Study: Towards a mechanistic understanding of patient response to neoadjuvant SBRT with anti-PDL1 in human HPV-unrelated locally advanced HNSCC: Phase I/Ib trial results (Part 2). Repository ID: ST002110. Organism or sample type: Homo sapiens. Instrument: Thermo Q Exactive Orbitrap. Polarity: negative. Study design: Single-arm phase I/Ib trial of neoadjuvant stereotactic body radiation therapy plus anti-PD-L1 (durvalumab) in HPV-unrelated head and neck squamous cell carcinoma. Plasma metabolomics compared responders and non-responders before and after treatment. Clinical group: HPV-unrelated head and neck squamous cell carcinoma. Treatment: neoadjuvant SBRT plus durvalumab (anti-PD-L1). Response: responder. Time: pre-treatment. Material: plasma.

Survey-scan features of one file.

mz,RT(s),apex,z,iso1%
147.019,98,6.8e3,-,-
128.003,98,6.3e3,-,-
251.092,98,4.1e4,-,-
223.097,98,3.3e4,-,-
313.075,98,1.8e4,-,-
205.086,98,1.7e4,-,-
256.236,98,1.2e4,-,-
193.114,98,9.2e3,-,-
241.217,98,9.0e3,-,-
139.039,98,6.5e3,-,-
130.058,98,6.5e3,-,-
128.009,98,6.5e3,-,-
297.072,98,5.1e3,-,-
180.077,98,5.0e3,-,-
91.029,99,1.9e5,-,-
73.028,99,1.6e5,-,-
128.958,99,6.5e4,-,-
116.034,99,5.3e4,-,-
273.053,99,4.7e4,1,14
90.018,99,3.6e4,-,-
142.974,99,1.7e4,-,-
180.972,99,1.4e4,-,-
100.963,99,1.0e4,-,-
87.027,99,8.9e3,-,-
101.974,99,7.1e3,-,-
171.001,99,6.9e3,-,-
111.044,99,6.8e3,-,-
161.096,99,5.7e3,-,-
325.067,99,2.2e4,-,-
94.040,99,8.4e3,-,-
230.118,99,7.6e3,-,-
140.001,99,7.1e3,-,-
341.041,99,7.1e3,-,-
119.946,99,6.8e3,-,-
261.941,99,6.3e3,-,-
434.724,99,5.5e3,-,-
121.998,100,1.1e4,-,-
107.011,100,9.4e3,-,-
213.185,100,7.9e3,-,-
189.974,100,1.1e4,-,-
